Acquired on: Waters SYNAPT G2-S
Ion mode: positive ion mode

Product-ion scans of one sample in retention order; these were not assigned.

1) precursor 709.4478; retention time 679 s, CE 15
DOMINANT [over 33%]: [238.868 446.278 458.281 520.323 523.337 541.841 569.855 576.861 612.052 616.385 624.603 637.385 652.414 664.423 669.408 694.036 694.179 697.621 698.292 698.671 698.988 704.575]

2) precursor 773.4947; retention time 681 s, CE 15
INTERMEDIATE [8 to 33%]: [89.059 407.212 511.321 563.342 569.861 577.362 664.073 687.763 703.448 709.469 710.418 711.440 723.787 727.953 730.476 744.462 746.812 752.882 756.290]
DOMINANT [over 33%]: [184.074 756.481 773.503]

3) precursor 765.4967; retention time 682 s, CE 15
DOMINANT [over 33%]: [184.074 238.146 465.135 533.327 544.094 602.374 612.376 658.425 672.421 686.414 693.434 700.439 700.866 717.866 720.878 730.911 738.749 752.680 758.325 761.735 763.667 763.983]

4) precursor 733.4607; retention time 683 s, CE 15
DOMINANT [over 33%]: [261.159 345.204 449.939 532.371 565.604 582.612 582.714 652.148 654.650 675.248 686.425 697.683 698.186 708.333 720.146 723.615 725.190 727.709 729.460 731.463 731.861 733.454]

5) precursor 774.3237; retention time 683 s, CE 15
DOMINANT [over 33%]: [66.068 89.060 184.075 295.164 373.217 476.892 513.617 604.535 651.402 671.070 706.938 707.159 711.858 716.594 735.647 736.596 744.224 755.405 763.475 771.212 771.907 772.683]

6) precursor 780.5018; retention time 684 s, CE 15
DOMINANT [over 33%]: [89.060 417.660 455.279 489.302 509.321 586.025 589.617 597.480 626.065 635.042 659.418 721.482 722.474 738.934 749.887 759.060 764.231 767.274 767.664 777.493 778.761 780.497]

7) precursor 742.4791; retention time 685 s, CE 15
DOMINANT [over 33%]: [133.085 417.248 417.260 449.434 470.282 474.298 485.998 503.658 510.516 557.848 578.040 662.581 670.826 721.641 725.573 726.456 730.793 735.456 737.479 740.855 740.874 740.955]

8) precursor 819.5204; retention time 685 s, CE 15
INTERMEDIATE [8 to 33%]: [479.294 490.737 573.862 680.247 686.165 690.471 704.701 740.450 752.989 792.163 795.828 796.365 804.011 808.915]
DOMINANT [over 33%]: [574.164 628.878 734.346 802.693 808.895 815.147 817.653 819.523]

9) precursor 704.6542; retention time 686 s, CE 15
DOMINANT [over 33%]: [60.960 134.886 184.070 224.131 424.271 436.265 473.974 537.722 553.827 558.864 566.094 607.373 621.105 661.154 673.285 675.190 679.446 679.613 693.976 694.626 696.616 703.044]

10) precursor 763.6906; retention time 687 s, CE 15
DOMINANT [over 33%]: [89.061 343.708 388.240 520.649 539.544 540.330 559.599 625.720 656.046 658.676 659.433 659.605 680.650 686.423 692.433 692.612 698.779 713.450 721.049 735.796 753.251 763.693]

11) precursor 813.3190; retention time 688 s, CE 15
DOMINANT [over 33%]: [184.071 184.075 244.172 401.755 547.342 551.814 570.338 582.563 585.326 666.855 681.162 716.418 721.099 750.659 772.468 792.165 796.900 799.515 799.689 800.081 802.717 811.752]

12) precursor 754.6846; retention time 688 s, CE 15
DOMINANT [over 33%]: [377.227 461.289 482.553 519.319 530.304 552.348 592.601 599.005 663.940 682.292 685.202 699.127 705.752 728.495 728.956 740.865 741.280 743.104 743.645 744.069 752.868 752.883]
